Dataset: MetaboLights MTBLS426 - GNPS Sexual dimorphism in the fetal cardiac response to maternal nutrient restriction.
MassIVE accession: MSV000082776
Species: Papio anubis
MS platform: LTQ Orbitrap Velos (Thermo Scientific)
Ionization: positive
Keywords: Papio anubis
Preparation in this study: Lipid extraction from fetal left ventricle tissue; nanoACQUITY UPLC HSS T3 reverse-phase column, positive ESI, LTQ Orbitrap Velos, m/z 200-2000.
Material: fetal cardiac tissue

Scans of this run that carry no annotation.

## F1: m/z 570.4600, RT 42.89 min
mz,intensity
312.3587,4
329.3857,5
368.4536,49
369.4280,100
370.4170,38
395.4493,3
451.5152,3

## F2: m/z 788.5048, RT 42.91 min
mz,intensity
172.9900,5
183.9963,20
266.3225,5
296.1639,4
313.9749,7
364.3229,100
390.3930,3
399.3976,8
518.4238,4
520.5197,5
522.4670,3
536.4873,26
548.3120,7
582.4542,23
596.5761,6
603.6897,12
647.7556,20
664.7740,3
729.6892,5
745.7500,5
770.6656,97
771.7388,4

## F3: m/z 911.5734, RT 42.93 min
mz,intensity
340.3591,12
358.1370,10
534.5096,11
576.8006,17
632.3654,10
639.6346,22
650.7245,28
651.7365,100
692.2175,14
716.2029,13
760.0256,16
760.9899,12
765.6917,12
770.8945,9
823.7840,27
826.6465,18
851.6754,16
875.5851,14
879.8354,36
880.8907,21
893.8691,41
894.6764,25

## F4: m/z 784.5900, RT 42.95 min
mz,intensity
184.0217,29
341.4024,4
516.4312,4
544.5092,5
599.6193,12
625.6977,3
643.6353,59
725.6530,2
766.7177,100
767.4562,4

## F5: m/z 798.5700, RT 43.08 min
mz,intensity
184.0047,44
341.3920,3
392.3701,2
407.4018,3
435.4261,3
558.5540,7
615.7704,4
639.6582,4
657.6263,29
698.6862,2
737.5209,3
738.7182,4
739.6309,20
762.5965,5
764.7477,3
780.6769,100
781.7526,3

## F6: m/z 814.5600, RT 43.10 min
mz,intensity
184.0003,13
390.3245,7
594.5049,4
629.6726,3
673.6949,5
755.7287,2
778.6537,29
780.6931,28
782.6469,3
796.6426,100
797.4134,3

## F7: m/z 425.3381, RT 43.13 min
mz,intensity
95.1027,6
123.0184,6
165.2095,9
180.9842,8
267.2878,11
269.2691,7
281.2296,7
289.2505,6
347.3780,8
351.4087,6
353.2170,7
359.3913,7
365.2691,16
367.3292,27
369.0672,13
380.9533,10
383.2644,7
389.4530,11
397.2943,12
398.4577,9
407.3942,100
408.4136,51

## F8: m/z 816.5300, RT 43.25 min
mz,intensity
183.9867,20
217.9503,20
253.1439,4
341.3183,6
364.2946,4
392.3952,25
425.3777,5
439.3783,5
550.2816,4
560.4326,4
599.6899,4
626.6509,11
644.3727,11
656.5366,6
670.3970,5
675.7141,19
757.6442,5
780.6218,17
782.7485,17
784.6168,22
798.6598,100
799.6719,4

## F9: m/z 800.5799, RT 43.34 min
mz,intensity
184.0276,100
184.9177,3
341.3380,3
617.6764,2
641.6974,4
642.5778,17
646.6089,2
659.6931,15
739.6277,3
740.6599,4
741.7299,2
764.7068,9
766.7831,2
781.7853,12
782.7276,77

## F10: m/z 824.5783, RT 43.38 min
mz,intensity
183.9969,31
202.0285,3
340.3667,8
341.3654,9
540.4454,3
541.5640,2
558.4945,3
584.4464,5
599.7334,4
641.7003,4
665.7485,3
683.6874,9
706.7222,7
723.8284,6
724.7985,25
726.7695,4
764.6534,2
765.6714,34
781.5748,4
788.7180,6
790.8072,6
806.6602,100

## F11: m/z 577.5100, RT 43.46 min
mz,intensity
123.1594,16
135.0534,18
137.1115,16
149.1531,14
161.1537,15
163.1021,23
175.1857,16
177.1479,22
239.2124,49
240.2339,45
245.2466,17
263.2705,88
264.2602,81
265.2596,46
266.2454,20
319.3256,92
320.3448,100
502.5298,50
503.5574,15
520.6820,15
559.5462,25
560.5908,19

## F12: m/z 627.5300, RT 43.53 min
mz,intensity
131.0176,3
143.1863,2
156.9061,3
170.9434,3
185.1849,2
203.2213,6
267.2719,2
269.2575,9
270.2786,8
271.2937,3
315.3388,2
339.3499,50
340.3779,91
341.3832,100
342.3002,2
343.4264,5
344.3945,2
370.4438,3
394.3366,3
553.5815,4
609.7790,7

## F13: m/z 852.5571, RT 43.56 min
mz,intensity
91.0526,2
95.0858,3
102.1249,2
113.8720,2
124.9997,3
184.0730,100
185.0765,8
186.0771,3
222.0136,5
313.2714,3
339.2716,2
437.2024,6
493.6599,2
509.2020,11
546.9728,3
562.7501,2
596.2247,7
599.5013,4
667.5298,7
765.4431,79

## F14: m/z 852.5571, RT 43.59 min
mz,intensity
184.0301,6
443.6696,2
584.4892,8
596.3457,13
599.6993,10
667.5836,26
674.7278,3
711.5791,7
712.4458,2
747.5488,2
751.6198,3
754.6913,4
765.5381,100
766.7368,6
792.5733,6
793.7184,16
794.6249,93
809.8585,4
811.2370,3
816.6636,3
820.6608,6
834.7380,42

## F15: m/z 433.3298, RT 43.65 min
mz,intensity
85.0806,31
99.1058,14
126.9945,43
141.0118,61
148.9474,22
166.9887,3
273.7865,2
275.1063,100
287.9078,2
289.0876,78
293.1534,16
307.1518,14
321.0517,3
415.4922,7
416.3788,2

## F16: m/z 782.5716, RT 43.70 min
mz,intensity
184.0233,35
391.3912,4
392.4574,2
542.4593,6
544.4313,25
641.6841,30
723.6733,4
764.7066,100

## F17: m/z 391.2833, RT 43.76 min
mz,intensity
71.0415,14
113.0851,27
148.9361,100
166.9390,28
261.1115,13
279.1093,81
373.3195,5

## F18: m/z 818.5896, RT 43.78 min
mz,intensity
184.0054,20
194.9627,3
392.3819,2
425.4121,2
505.4279,5
550.3360,3
623.6011,7
624.6501,4
628.6149,3
633.7609,6
645.5627,4
646.6502,47
664.6719,6
677.6548,12
718.5751,15
759.4622,15
782.7347,9
784.7678,16
786.6594,7
800.6656,100
801.5372,2
818.5891,5

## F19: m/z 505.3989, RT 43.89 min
mz,intensity
122.9735,4
161.0208,4
183.1143,5
266.2879,4
281.0885,5
337.2995,80
341.3820,12
342.0963,5
377.4055,5
379.4427,4
403.3661,4
417.3770,5
429.3540,6
445.3877,7
446.2547,6
447.3479,16
450.0400,10
459.4545,100
484.3063,4
487.5143,55
488.5829,17
497.0080,17

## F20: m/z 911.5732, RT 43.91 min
mz,intensity
283.1057,16
313.2104,11
393.3618,12
518.1885,9
587.8152,9
600.5690,11
623.8118,10
625.7434,8
626.8763,17
649.7459,42
650.9137,21
651.7567,100
726.6793,11
760.8502,11
852.0383,11
852.9067,20
853.6386,13
875.8125,17
880.7113,8
884.8218,9
893.6854,57
894.7424,25

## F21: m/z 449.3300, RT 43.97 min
mz,intensity
83.0827,6
85.0921,15
86.1084,3
100.0352,6
141.0737,26
142.1434,19
149.0282,5
150.0338,4
151.1174,4
167.1198,7
168.0947,3
169.0315,5
289.2970,13
290.1945,25
291.2873,18
307.1928,16
308.3015,47
309.2584,45
391.4656,8
413.4995,5
431.5092,100
432.4435,7

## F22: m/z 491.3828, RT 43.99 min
mz,intensity
153.0874,2
155.0032,3
221.1558,3
249.2408,2
335.2139,3
347.3107,3
385.4098,4
401.3575,2
409.4265,2
417.4509,4
427.3676,15
431.5208,4
433.3941,3
435.4689,3
441.4947,4
455.4474,2
459.4265,100
463.4930,7
472.4734,2
473.4398,34
474.4982,2
482.9782,3

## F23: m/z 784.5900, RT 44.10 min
mz,intensity
184.0271,100
185.0124,3
339.3945,2
375.3303,3
392.3943,3
393.4350,4
498.4788,3
516.4567,5
524.5527,2
544.4557,8
545.5378,9
546.4607,9
599.6611,76
625.7250,6
643.7386,32
666.6730,2
684.6540,3
686.6255,10
692.7250,2
725.6874,2
765.8777,4
766.7422,80

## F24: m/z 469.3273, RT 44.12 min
mz,intensity
213.1449,4
329.3005,100
330.2798,9
339.2156,3
379.1681,2
409.6613,6
411.4424,5
433.3341,6
436.5159,3
437.5095,2
451.5007,27
452.4457,21

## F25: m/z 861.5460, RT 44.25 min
mz,intensity
415.2551,4
470.4092,5
505.4424,16
521.5099,5
523.4263,10
548.2231,7
579.4761,15
601.6541,100
602.5281,11
674.8511,4
676.8016,26
677.7468,7
701.7109,9
717.1288,12
801.7388,21
802.8829,17
803.8230,5
809.5980,5
825.8621,5
829.8224,12
843.7081,42
844.4330,12

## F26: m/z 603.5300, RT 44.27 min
mz,intensity
135.0739,40
136.0693,21
163.1395,26
191.2311,21
195.1395,22
235.2285,20
247.2512,21
263.2111,82
264.2655,85
265.2445,100
266.2766,65
267.3012,49
319.3044,96
320.3423,68
321.4010,79
322.3836,26
323.3551,27
529.5103,47
545.6221,24
546.5964,20
547.6483,23
585.4933,66

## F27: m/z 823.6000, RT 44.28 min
mz,intensity
123.1166,10
166.1588,3
184.0731,17
202.1072,10
283.2628,5
284.1852,16
324.2169,4
340.3207,100
366.3365,5
402.2116,10
422.3984,3
583.4679,2
623.4982,37
640.4974,3
705.5767,3
823.6039,43

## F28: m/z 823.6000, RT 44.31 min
mz,intensity
184.0592,2
202.0219,4
283.2115,9
284.1201,16
340.3172,67
366.4300,3
402.2308,15
422.5101,4
567.4495,9
583.4139,4
623.5630,100
624.5553,3
649.6395,3
705.6676,16
723.6325,14
763.6253,3
764.6045,7
805.7161,9

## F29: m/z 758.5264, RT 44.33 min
mz,intensity
184.0137,8
520.4666,3
535.5668,36
617.6618,100
658.5922,11
740.6752,16

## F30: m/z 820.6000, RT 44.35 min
mz,intensity
184.0807,9
516.4957,3
534.4892,3
625.6811,100
637.7433,4
679.8356,6
720.7080,4
732.7010,3
761.5941,55
762.7343,6
777.6384,6
784.7350,5
786.8276,12
788.7796,4
802.8074,52
803.7103,3

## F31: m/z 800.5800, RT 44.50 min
mz,intensity
184.0296,95
575.6614,3
641.7609,3
659.7505,10
740.7245,2
741.7477,2
764.7668,4
766.8423,5
781.7813,6
782.7145,100

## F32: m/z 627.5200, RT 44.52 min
mz,intensity
203.2013,3
269.1988,7
270.2940,5
339.3125,59
340.3283,100
341.3313,92
343.3438,2
344.3918,3
394.4758,2
395.3603,2

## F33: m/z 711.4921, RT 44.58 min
mz,intensity
107.0075,5
114.9990,5
119.0853,29
155.9618,6
184.0729,100
185.0777,9
201.8837,4
227.1801,6
277.0476,5
287.9408,5
298.1230,5
319.2259,8
320.2298,8
570.4123,8
599.4992,6
621.3106,5

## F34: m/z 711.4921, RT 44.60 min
mz,intensity
175.0349,7
183.9786,50
319.2885,16
320.3837,29
365.3062,9
366.4246,7
383.3176,12
392.3081,87
393.3064,100
421.3544,6
560.5455,15
570.6933,40
599.6245,31
613.3504,15
651.2535,14
653.5233,39
655.5446,13
668.4271,7
675.7004,11
676.3491,8
692.8069,13
693.6215,93

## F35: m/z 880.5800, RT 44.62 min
mz,intensity
183.9460,18
258.0795,35
389.1518,14
517.5666,16
538.4723,11
590.5975,23
623.6232,100
627.7400,11
628.6464,18
636.5043,17
695.5842,15
708.5865,30
739.7876,22
779.6921,32
781.0309,11
795.8239,11
820.6779,23
821.6026,57
822.7290,70
830.0788,26
837.6188,12
862.5941,62

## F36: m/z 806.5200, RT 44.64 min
mz,intensity
184.0234,7
341.3843,2
621.6454,5
625.6386,20
647.7720,4
665.6509,100
666.4332,3
746.6600,3
747.6581,6
748.6871,7
763.6647,4
788.7175,43

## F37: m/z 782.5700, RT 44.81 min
mz,intensity
184.0125,19
341.4025,3
542.4197,5
544.4303,20
641.5975,67
697.7139,4
723.6057,6
764.6481,100

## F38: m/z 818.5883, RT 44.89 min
mz,intensity
183.9643,17
677.6696,4
678.5785,7
718.6268,5
759.6631,20
782.6491,13
784.6791,29
786.7121,4
800.6761,100

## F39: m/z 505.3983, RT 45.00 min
mz,intensity
123.1103,9
129.0805,6
136.0165,3
155.1209,7
227.1057,7
251.1182,17
253.0706,3
265.1015,6
273.3260,5
283.2719,7
305.2377,7
319.3935,9
402.3856,5
405.7593,6
412.6958,4
420.7310,5
431.2835,5
432.1966,9
447.3423,31
469.8003,10
487.5914,100
488.4750,23

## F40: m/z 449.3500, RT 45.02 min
mz,intensity
83.0770,6
85.0620,42
86.1188,15
99.0591,27
100.0320,16
101.1032,3
141.0564,100
142.0679,66
143.1136,12
148.9702,4
149.9932,6
168.0833,3
289.2553,35
290.2091,62
291.1638,58
307.3018,16
308.2133,54
309.2081,60
313.3828,7
389.4323,2
419.7295,2

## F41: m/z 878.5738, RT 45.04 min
mz,intensity
473.4377,5
499.5220,9
579.4086,6
596.5551,24
599.7587,10
625.7097,6
679.7407,7
693.6838,9
706.5047,5
707.5858,8
737.6191,6
760.6386,6
791.5817,77
815.3052,11
818.7266,9
819.5724,30
820.6047,100
835.8913,6
842.5981,7
846.5925,10
860.7675,34
861.7938,14

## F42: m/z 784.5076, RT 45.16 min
mz,intensity
184.0249,15
599.6159,100
642.6778,2
643.6622,5
766.7050,10

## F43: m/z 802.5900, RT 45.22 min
mz,intensity
183.9864,30
184.9798,4
219.1015,12
220.1062,5
385.3004,11
418.2753,15
617.6600,3
661.6167,4
743.6027,5
783.8549,6
784.7020,100
785.6505,4

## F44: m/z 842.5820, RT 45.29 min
mz,intensity
183.9646,15
392.3758,5
506.4957,2
524.5316,5
603.6825,3
622.5348,7
657.7372,4
662.5527,11
701.6912,7
702.5793,5
742.6076,5
754.5714,2
782.7032,3
783.6071,13
784.6576,2
806.7092,12
808.1431,2
808.7505,12
810.6029,3
824.6449,100

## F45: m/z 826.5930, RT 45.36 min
mz,intensity
183.9997,34
558.3945,4
646.7317,3
685.7399,3
686.6304,4
767.6572,17
794.6625,2
808.6945,100

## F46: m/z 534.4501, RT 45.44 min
mz,intensity
184.0250,6
237.1726,5
277.1217,6
313.3334,7
351.3091,7
380.2844,6
392.2536,5
422.4035,5
447.3826,12
457.4755,4
473.4570,4
477.3552,6
479.7786,5
488.4754,4
492.4719,6
498.5456,17
499.5662,9
502.5994,7
516.5280,100
517.4807,48
524.8502,9
525.9197,27

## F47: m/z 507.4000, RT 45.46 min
mz,intensity
195.1519,19
241.2046,31
253.0844,23
259.0959,22
271.0382,20
321.3499,19
325.2465,25
329.2908,21
335.1935,38
387.3116,44
447.4160,100
448.4651,64
451.4718,18
454.8069,49
471.5565,32
474.4686,28
477.2171,35
479.7779,26
488.9410,46
490.5895,79
498.8559,20
499.5262,22

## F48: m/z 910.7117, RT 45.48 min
mz,intensity
625.5348,6
629.8810,7
648.6761,15
649.9174,10
650.7440,45
651.6865,12
669.4079,4
725.7162,100
769.5797,6
791.6951,6
799.7012,8
823.5143,6
825.7725,16
837.8920,4
846.3316,5
847.8168,5
850.9500,15
851.7883,12
852.7161,11
879.7789,8
892.7541,17
893.7746,8

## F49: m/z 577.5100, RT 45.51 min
mz,intensity
134.9996,14
137.1014,14
149.0385,21
161.1315,16
163.1142,22
164.1130,12
175.1800,16
221.2155,12
222.2415,13
239.2450,69
240.2313,48
245.2182,19
246.2286,22
263.2632,90
264.2473,92
265.2843,40
319.3499,69
320.3306,100
321.3733,23
503.6668,12
520.5798,16
559.5915,29

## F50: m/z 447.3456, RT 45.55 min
mz,intensity
83.0843,2
85.0735,29
99.0390,25
141.0367,99
148.9392,6
289.0994,100
307.1735,44

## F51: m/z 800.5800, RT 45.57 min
mz,intensity
184.0042,100
341.3690,5
464.4276,2
482.5023,2
516.4611,2
573.6392,3
580.4823,4
617.6691,4
641.6425,8
659.6891,12
696.7251,3
741.0011,2
741.6649,6
764.6373,5
781.8026,5
782.6984,62

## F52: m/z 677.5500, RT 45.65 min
mz,intensity
124.9997,3
184.0731,100
185.0767,28
186.0775,13

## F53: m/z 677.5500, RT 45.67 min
mz,intensity
184.0344,100
185.0189,36
186.0190,17
659.6725,18

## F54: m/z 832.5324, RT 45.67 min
mz,intensity
91.0537,3
93.0696,4
95.0851,7
99.0436,5
109.1010,4
120.9658,7
123.1166,3
124.9994,3
155.0101,3
173.0807,6
184.0730,100
207.9978,31
267.2687,3
304.1669,11
310.3110,3
341.3044,41
395.3148,8
439.3412,80
625.5208,5
647.4998,9
649.5176,9
773.5062,3

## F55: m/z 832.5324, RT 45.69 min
mz,intensity
184.0560,2
304.2413,6
341.4056,23
395.4517,2
439.4297,100
477.4698,5
485.4942,6
529.5862,2
562.4589,12
580.5083,21
625.8911,4
626.5334,19
634.6249,5
637.6955,4
647.6968,9
691.7362,6
734.7188,3
742.6407,4
745.7135,4
773.7759,8
796.7531,3
814.7548,11

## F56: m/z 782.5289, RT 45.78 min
mz,intensity
184.0084,3
341.3620,7
559.5606,56
623.6026,3
641.6280,100
682.5400,13
764.6553,25

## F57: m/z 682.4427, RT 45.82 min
mz,intensity
244.1267,10
262.1920,10
324.1649,3
341.3633,21
342.1932,40
360.1871,15
398.2238,44
416.2463,100
417.2358,2
463.4662,2
515.5207,3
541.5039,7
584.5729,35
585.6287,3
602.6618,3
664.5751,6

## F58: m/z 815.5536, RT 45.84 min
mz,intensity
183.9926,47
392.4041,8
506.3477,7
507.0672,7
521.2663,21
549.2578,8
621.9281,7
630.7480,29
632.6882,9
674.7648,39
691.7754,7
728.9683,7
754.6003,10
755.7138,16
756.6203,12
765.6727,20
779.7870,18
781.9457,11
783.7042,34
797.6071,100
798.2358,7
806.4668,17

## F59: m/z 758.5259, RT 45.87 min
mz,intensity
183.9971,11
264.1043,4
495.4716,12
520.4011,2
617.5933,100
740.6490,11

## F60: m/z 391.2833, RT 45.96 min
mz,intensity
71.1044,12
113.0704,23
148.9525,98
166.9701,22
195.1859,2
261.1056,15
279.1616,100
373.3267,5

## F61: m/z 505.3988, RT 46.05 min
mz,intensity
171.1857,13
203.0370,7
261.1585,4
287.3215,10
289.2370,14
303.3450,12
311.1834,11
314.9679,3
333.2526,4
412.2474,16
424.3883,13
427.3570,6
433.3853,6
447.5203,12
450.5264,14
460.3843,21
476.4535,15
487.5517,100
488.4292,26
497.1436,25

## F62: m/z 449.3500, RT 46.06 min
mz,intensity
85.0736,32
86.1163,15
99.0882,27
141.0767,99
142.1039,73
149.0357,7
150.0319,3
289.1366,44
290.2305,100
291.1975,93
307.3293,7
308.2733,21
309.2346,27

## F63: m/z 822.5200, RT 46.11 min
mz,intensity
120.9660,6
124.9997,4
164.0082,6
184.0731,100
222.0137,6
341.3043,2
443.2541,2
593.4174,25
611.4267,3
639.4952,15
663.4950,8
681.5056,32
691.3948,8
699.5170,3
734.4377,3
779.4824,2
